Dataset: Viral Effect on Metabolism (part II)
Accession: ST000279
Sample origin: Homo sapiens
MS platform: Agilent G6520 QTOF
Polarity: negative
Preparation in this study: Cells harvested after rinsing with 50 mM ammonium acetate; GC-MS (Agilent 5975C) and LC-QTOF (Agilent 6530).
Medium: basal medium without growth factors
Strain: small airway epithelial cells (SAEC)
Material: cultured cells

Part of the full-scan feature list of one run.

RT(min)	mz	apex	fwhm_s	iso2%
2.71	804.587	1.0e3	19	-
2.71	354.854	1.0e3	26	-
2.73	644.959	3.0e3	10	-
2.73	827.576	2.1e3	10	-
2.73	394.977	1.7e3	9	-
2.73	580.964	1.2e3	18	-
2.73	237.092	1.0e3	12	-
2.75	819.522	3.4e3	8	-
2.75	209.069	2.6e3	38	-
2.75	820.537	1.8e3	7	-
2.75	659.506	1.2e3	10	-
2.75	483.131	1.1e3	29	-
2.76	594.961	3.0e3	19	-
2.76	1141.663	1.7e3	10	-
2.76	1139.649	1.6e3	9	-
2.76	530.967	1.5e3	27	-
2.76	1137.633	1.4e3	7	-
2.76	562.384	1.3e3	11	-
2.76	564.395	1.3e3	5	-
2.76	207.199	1.2e3	29	-
2.78	266.090	2.0e3	43	-
2.78	506.288	1.9e3	7	-
2.78	752.554	1.3e3	23	-
2.80	1113.633	3.5e3	9	-
2.80	759.518	2.0e3	9	-
2.80	480.969	1.8e3	23	-
2.80	766.522	1.0e3	11	-
2.80	596.330	9.8e2	8	-
2.81	742.529	3.5e3	15	-
2.81	768.500	2.4e3	7	-
2.81	1111.620	9.8e2	11	-
2.83	741.474	3.2e3	9	-
2.83	544.964	2.4e3	25	-
2.83	1085.608	1.2e3	8	-
2.85	453.286	2.5e3	9	-
2.85	243.062	2.2e3	41	-
2.85	715.471	2.1e3	8	-
2.85	497.315	1.6e3	8	-
2.85	815.398	1.4e3	8	-
2.85	534.353	1.2e3	7	-
2.85	541.338	1.1e3	7	-
2.86	1061.600	1.4e3	17	46
2.88	351.221	3.5e3	8	-
2.88	335.224	2.6e3	9	-
2.88	483.296	1.3e3	10	-
2.88	527.311	1.3e3	5	-
2.88	872.440	1.0e3	10	-
2.90	691.453	2.8e3	12	-
2.90	693.468	2.5e3	15	-
2.90	494.968	2.4e3	28	-
2.90	253.074	2.3e3	74	-
2.90	439.270	2.2e3	9	-
2.90	269.247	1.2e3	29	-
2.90	601.360	1.1e3	10	-
2.91	806.430	3.0e3	12	-
2.91	506.319	2.1e3	9	-
2.91	663.325	2.0e3	8	-
2.93	557.333	2.4e3	10	-
2.93	723.346	2.4e3	9	-
2.93	767.371	1.4e3	8	-
2.93	1118.665	1.1e3	17	-
2.93	524.275	1.0e3	11	-
2.93	530.156	9.9e2	7	-
2.93	421.050	9.7e2	14	-
2.95	679.320	3.3e3	8	22
2.95	804.413	2.5e3	9	-
2.95	444.971	2.2e3	34	-
2.95	411.243	1.8e3	10	-
2.95	528.307	1.6e3	10	-
2.96	504.305	2.7e3	14	-
2.96	844.409	2.0e3	13	40
2.96	501.278	1.9e3	13	-
2.96	526.290	1.8e3	12	-
2.96	778.561	1.2e3	24	-
2.96	455.266	1.2e3	5	-
2.98	367.212	3.1e3	7	-
2.98	368.974	2.1e3	8	-
2.98	581.515	1.9e3	12	-
2.98	498.259	1.1e3	14	-
2.98	761.565	1.0e3	6	-
3.00	822.421	3.0e3	16	-
3.00	581.510	1.8e3	8	-
3.00	286.104	1.7e3	8	-
3.00	641.248	1.1e3	10	-
3.01	485.277	3.3e3	9	-
3.01	695.314	2.8e3	11	-
3.01	842.391	2.0e3	12	-
3.01	529.302	1.7e3	12	-
3.01	794.394	1.4e3	15	-
3.01	739.344	1.4e3	8	-
3.01	823.422	1.2e3	12	-
3.01	820.566	1.1e3	19	-
3.03	286.102	1.9e3	67	-
3.03	454.135	1.3e3	18	-
3.03	818.393	1.1e3	13	-
3.05	280.983	3.6e3	58	-
3.05	438.294	2.4e3	14	-
3.05	691.318	1.5e3	7	-
3.05	261.058	9.8e2	26	-
3.06	821.411	3.1e3	14	-
